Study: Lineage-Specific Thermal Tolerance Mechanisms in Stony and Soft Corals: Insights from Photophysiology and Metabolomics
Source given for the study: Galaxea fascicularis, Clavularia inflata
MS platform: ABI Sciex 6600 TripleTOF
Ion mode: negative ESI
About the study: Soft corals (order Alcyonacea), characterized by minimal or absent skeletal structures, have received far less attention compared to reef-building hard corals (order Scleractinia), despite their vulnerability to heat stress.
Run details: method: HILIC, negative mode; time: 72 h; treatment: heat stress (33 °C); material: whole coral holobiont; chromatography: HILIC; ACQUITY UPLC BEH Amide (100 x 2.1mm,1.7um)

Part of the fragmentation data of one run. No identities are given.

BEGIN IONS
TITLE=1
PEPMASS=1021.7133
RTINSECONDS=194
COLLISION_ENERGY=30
903.4565 29
903.4221 5
540.3616 100
466.3301 19
466.3135 10
END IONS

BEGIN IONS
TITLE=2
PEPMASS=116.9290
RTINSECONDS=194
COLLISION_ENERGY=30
99.9269 100
END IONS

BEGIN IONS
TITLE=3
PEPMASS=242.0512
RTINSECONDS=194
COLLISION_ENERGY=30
61.9889 100
END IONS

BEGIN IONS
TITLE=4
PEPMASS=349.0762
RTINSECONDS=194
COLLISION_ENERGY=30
349.0772 23
289.0584 24
248.9758 17
174.0157 100
127.0070 8
125.0239 3
113.9956 12
102.0322 7
61.9889 3
END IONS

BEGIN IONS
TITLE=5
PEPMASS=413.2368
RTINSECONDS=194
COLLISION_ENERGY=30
413.2366 81
312.2638 59
229.1572 50
130.0857 68
116.0683 100
END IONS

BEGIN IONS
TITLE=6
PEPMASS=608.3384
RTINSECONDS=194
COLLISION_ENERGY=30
548.3195 100
548.1530 3
END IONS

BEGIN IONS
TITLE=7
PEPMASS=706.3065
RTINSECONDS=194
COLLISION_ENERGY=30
706.3035 100
670.2651 16
END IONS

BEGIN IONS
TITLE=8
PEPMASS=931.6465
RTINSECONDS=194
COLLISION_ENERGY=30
564.3000 22
466.3264 51
464.3097 100
END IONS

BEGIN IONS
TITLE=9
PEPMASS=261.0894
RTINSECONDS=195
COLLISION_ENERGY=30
80.9155 78
61.9889 68
59.0131 100
END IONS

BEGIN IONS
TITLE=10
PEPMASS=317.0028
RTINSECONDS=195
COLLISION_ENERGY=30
256.9838 68
216.9982 92
194.9035 16
176.8940 38
174.9973 41
173.0083 52
159.0162 100
117.0057 25
116.9267 55
59.0153 39
END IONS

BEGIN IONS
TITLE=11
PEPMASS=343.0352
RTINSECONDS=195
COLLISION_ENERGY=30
283.2723 8
201.0224 100
157.0345 19
59.0154 65
END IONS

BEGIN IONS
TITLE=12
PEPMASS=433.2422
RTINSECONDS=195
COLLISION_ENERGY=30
433.2387 76
389.2551 36
228.0963 18
186.1227 100
116.0771 13
END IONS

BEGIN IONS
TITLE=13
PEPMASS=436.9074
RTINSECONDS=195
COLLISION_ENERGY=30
399.2576 100
196.0468 35
168.0678 26
78.9591 80
61.9927 39
END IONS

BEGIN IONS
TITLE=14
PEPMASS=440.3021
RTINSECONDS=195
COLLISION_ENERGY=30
440.3017 100
394.1646 1
379.2726 2
379.2474 4
142.0199 2
141.0133 2
140.0105 2
END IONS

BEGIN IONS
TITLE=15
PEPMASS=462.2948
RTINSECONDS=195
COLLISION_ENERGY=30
462.2998 100
440.2835 11
418.2167 8
401.2597 1
399.2692 9
399.2397 1
140.0154 4
78.9632 2
61.9922 6
END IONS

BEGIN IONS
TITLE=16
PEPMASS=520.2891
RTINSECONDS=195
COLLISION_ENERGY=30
520.2943 38
484.3079 5
438.3011 100
436.8995 2
222.0002 8
78.9564 2
END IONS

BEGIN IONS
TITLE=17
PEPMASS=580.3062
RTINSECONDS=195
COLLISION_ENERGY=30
520.2875 100
END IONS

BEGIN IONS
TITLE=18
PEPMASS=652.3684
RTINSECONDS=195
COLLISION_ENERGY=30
578.3253 100
578.2746 3
533.2725 7
533.2494 3
520.2779 7
359.2216 21
195.1093 2
61.9893 4
59.0176 2
END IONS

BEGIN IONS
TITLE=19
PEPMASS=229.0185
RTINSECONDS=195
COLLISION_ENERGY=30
112.9881 100
END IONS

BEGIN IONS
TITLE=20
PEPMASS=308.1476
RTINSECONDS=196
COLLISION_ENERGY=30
61.9897 100
END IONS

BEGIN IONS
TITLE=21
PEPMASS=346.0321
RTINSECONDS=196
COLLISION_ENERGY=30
224.0158 63
143.1105 25
119.9798 46
100.9374 64
61.9893 100
59.0125 81
END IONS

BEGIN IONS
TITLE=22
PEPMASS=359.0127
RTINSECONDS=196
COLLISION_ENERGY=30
258.9780 3
217.0019 100
201.0248 29
174.9917 3
173.0241 7
173.0102 31
157.0421 5
156.9777 5
156.0638 5
61.9938 2
59.0150 48
END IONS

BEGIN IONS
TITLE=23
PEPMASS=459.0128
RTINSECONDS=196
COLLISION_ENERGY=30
396.8851 28
372.9500 20
317.0206 38
317.0002 100
301.0195 61
300.9672 49
298.9960 49
283.0244 35
255.1985 22
159.0158 27
59.0141 16
END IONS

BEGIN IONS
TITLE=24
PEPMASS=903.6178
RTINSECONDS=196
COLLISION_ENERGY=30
464.3399 13
464.3091 82
438.3081 100
END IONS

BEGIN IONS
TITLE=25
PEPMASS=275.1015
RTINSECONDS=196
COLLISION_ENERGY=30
196.9198 100
59.0120 55
END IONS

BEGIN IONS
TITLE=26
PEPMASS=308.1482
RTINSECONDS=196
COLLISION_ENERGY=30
228.1345 100
207.1434 24
61.9920 72
57.0356 38
END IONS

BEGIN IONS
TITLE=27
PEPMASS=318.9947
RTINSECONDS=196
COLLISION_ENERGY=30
258.9583 100
217.0030 69
176.9753 41
176.9659 21
161.0165 59
61.9873 49
END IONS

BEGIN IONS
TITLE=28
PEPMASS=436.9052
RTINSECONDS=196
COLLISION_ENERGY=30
401.2542 100
168.0706 65
168.0560 22
78.9614 15
59.0174 38
END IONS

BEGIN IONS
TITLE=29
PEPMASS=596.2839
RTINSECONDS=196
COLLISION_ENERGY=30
536.2661 100
237.9811 9
178.9428 3
END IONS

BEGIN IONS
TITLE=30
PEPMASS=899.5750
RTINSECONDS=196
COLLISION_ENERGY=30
899.5671 100
438.2891 27
END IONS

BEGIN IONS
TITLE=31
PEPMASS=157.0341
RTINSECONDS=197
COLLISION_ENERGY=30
61.0190 17
59.0138 100
END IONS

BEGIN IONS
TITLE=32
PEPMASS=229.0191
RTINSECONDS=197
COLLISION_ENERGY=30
112.9873 100
71.0136 34
59.0158 21
45.0009 36
END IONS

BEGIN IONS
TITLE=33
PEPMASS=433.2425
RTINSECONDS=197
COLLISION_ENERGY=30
433.2484 100
228.1022 65
186.1207 28
185.0354 23
116.0718 4
87.0572 10
END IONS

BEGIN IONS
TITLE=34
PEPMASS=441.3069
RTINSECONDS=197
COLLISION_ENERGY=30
441.3041 41
438.2966 100
397.2508 2
397.2347 2
377.2353 21
359.0116 8
216.9997 17
END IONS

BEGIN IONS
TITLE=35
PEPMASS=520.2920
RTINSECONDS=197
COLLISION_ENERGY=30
520.2854 44
438.2948 100
377.2435 5
222.0010 9
162.9591 5
END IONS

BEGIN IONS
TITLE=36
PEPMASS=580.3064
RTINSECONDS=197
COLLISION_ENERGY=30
520.2863 100
END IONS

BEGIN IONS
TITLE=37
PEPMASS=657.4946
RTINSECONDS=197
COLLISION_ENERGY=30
657.4952 100
655.3928 1
520.3069 1
520.2728 1
124.0184 1
END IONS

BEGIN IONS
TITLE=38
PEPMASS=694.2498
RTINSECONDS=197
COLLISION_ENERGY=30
657.5128 57
657.4904 100
END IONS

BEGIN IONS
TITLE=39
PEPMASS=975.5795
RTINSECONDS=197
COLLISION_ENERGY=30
975.5910 26
975.5720 13
915.6000 25
915.5477 100
849.2480 8
END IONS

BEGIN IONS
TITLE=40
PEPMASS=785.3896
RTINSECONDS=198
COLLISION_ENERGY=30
725.4932 3
725.4270 4
725.3860 8
725.3687 27
415.1445 28
397.1347 100
327.2321 30
305.0860 5
283.2513 2
235.0752 3
179.0589 4
END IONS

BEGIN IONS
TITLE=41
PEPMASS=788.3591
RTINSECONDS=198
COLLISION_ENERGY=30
706.2809 43
397.1315 43
61.9898 100
END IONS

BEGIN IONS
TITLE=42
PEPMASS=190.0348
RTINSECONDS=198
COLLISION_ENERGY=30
59.0147 100
END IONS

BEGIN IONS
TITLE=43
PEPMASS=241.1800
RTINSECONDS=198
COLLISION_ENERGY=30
61.9902 100
59.0131 28
END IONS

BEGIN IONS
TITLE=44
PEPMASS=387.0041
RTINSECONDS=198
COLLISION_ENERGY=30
260.9698 54
201.0115 71
184.9687 34
59.0147 100
END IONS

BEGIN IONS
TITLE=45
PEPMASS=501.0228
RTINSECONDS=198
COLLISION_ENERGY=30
438.3061 29
359.0218 23
358.9999 20
217.0021 100
201.0203 32
59.0169 2
END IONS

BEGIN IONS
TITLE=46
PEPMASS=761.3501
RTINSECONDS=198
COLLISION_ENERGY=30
761.3541 100
679.2877 58
397.1319 44
61.9873 2
END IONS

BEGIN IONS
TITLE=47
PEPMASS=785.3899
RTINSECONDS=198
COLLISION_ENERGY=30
725.3782 24
415.1451 33
397.1324 100
395.8783 3
327.2325 24
235.0757 3
END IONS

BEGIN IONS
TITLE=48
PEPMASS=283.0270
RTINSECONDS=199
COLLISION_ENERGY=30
201.0250 23
157.0351 25
61.9867 2
59.0139 100
END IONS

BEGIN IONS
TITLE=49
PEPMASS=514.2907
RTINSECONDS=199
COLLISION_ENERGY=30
484.3063 40
470.2979 35
393.2492 61
393.2315 100
375.2253 21
317.2082 6
96.9676 11
94.0302 17
78.9598 35
61.9911 6
END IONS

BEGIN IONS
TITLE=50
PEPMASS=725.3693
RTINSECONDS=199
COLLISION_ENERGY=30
415.1428 41
397.1999 3
397.1345 100
327.2338 69
305.0859 3
283.2414 9
253.0972 4
235.0806 9
143.0353 3
125.0204 3
119.0379 3
89.0237 3
END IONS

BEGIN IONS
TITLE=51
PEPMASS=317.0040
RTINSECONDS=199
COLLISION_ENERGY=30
256.9821 8
241.0607 5
238.9704 7
217.0026 75
214.9058 5
201.0214 10
194.9105 10
185.0312 9
175.0521 6
174.9925 21
173.0130 30
159.0137 100
141.0029 8
116.9292 6
115.0273 9
75.0112 5
61.9900 5
59.0132 53
END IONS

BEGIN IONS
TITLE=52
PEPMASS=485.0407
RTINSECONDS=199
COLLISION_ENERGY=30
358.9785 3
358.9426 7
343.0423 31
318.9677 3
201.0248 100
59.0177 5
END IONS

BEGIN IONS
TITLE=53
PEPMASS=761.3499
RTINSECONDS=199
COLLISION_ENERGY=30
415.1429 82
397.1524 20
397.1272 100
END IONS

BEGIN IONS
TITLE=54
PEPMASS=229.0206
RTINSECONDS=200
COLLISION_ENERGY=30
225.9565 29
225.0198 14
223.9353 21
223.1371 100
222.9354 86
186.0858 26
141.0506 23
112.9868 56
99.0069 14
85.0318 26
73.0324 16
71.0126 32
59.0119 66
44.9995 6
44.9962 35
41.0047 12
END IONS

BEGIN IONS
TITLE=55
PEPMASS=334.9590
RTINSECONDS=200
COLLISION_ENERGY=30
274.9350 100
232.9305 41
176.9668 89
158.9637 34
END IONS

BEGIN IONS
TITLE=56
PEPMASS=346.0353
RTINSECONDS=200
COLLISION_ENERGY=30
203.0236 58
100.9317 8
71.9924 56
71.0842 7
70.9789 7
70.9311 28
69.9887 14
61.9895 100
59.0147 94
END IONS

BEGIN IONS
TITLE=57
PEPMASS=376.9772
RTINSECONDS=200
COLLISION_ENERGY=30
316.9731 48
276.9160 60
219.0034 100
217.0092 93
185.0258 37
156.9821 34
59.0166 52
END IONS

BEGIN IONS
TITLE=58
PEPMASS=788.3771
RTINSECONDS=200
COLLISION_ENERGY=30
728.3812 43
598.9086 33
597.5820 11
416.1459 18
398.1315 5
397.1331 18
61.9885 100
END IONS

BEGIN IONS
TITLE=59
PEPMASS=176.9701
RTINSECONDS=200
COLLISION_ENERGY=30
59.0144 100
END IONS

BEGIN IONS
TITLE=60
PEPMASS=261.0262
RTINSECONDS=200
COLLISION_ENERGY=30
161.0129 29
124.0404 75
96.9635 100
END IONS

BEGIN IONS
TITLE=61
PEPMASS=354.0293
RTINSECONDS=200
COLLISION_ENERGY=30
115.0437 91
61.9916 50
61.9844 100
59.0152 81
END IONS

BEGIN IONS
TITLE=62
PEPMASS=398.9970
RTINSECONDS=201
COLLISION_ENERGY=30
355.2643 46
299.0057 42
216.9936 36
159.0150 100
116.0683 39
END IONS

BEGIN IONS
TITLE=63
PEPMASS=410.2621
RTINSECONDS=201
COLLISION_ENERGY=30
410.2621 100
349.2155 11
140.0159 4
59.0195 3
END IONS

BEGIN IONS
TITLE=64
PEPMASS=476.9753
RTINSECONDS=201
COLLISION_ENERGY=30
416.9250 100
374.9437 68
334.9530 45
319.0151 100
61.9861 6
END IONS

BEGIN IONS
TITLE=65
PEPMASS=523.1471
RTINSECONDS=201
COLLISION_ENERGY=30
523.1478 3
148.0072 100
120.0116 3
70.0300 5
END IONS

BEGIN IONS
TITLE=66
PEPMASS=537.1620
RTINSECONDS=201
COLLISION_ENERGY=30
476.8628 13
416.9550 100
162.0233 51
148.0118 11
59.0174 11
END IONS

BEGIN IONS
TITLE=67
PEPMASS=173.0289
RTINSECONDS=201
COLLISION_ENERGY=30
136.9331 89
76.9715 100
END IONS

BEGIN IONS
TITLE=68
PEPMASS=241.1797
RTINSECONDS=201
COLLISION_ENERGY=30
158.9568 100
114.9671 31
61.9878 91
59.0164 66
END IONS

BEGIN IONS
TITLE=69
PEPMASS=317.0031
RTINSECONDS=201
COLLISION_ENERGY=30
298.9977 18
256.9855 51
256.9705 11
238.9737 16
217.0065 47
214.9727 21
213.0400 5
201.0183 20
194.9126 5
175.0011 23
159.0137 100
141.0025 8
116.9281 11
115.0228 19
61.9900 6
59.0153 73
END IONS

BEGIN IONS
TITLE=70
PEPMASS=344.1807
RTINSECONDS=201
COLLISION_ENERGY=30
284.2631 19
241.0020 6
202.0257 82
201.0225 100
157.0342 9
59.0136 41
END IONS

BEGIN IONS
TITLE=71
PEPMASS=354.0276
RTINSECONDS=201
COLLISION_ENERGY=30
178.9796 44
144.9937 10
102.0044 100
99.0487 8
84.0532 30
61.9910 45
END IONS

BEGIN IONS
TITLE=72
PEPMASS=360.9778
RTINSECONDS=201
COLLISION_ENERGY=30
218.9974 29
218.0132 12
217.0005 100
173.0140 27
159.0302 16
59.0159 23
END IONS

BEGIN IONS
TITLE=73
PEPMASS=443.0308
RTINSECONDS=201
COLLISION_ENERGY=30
343.0030 7
301.0296 100
216.9983 37
203.0258 27
END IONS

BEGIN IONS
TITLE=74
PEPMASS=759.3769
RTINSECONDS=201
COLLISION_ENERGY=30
699.3434 21
415.1434 64
397.1332 100
301.2176 45
END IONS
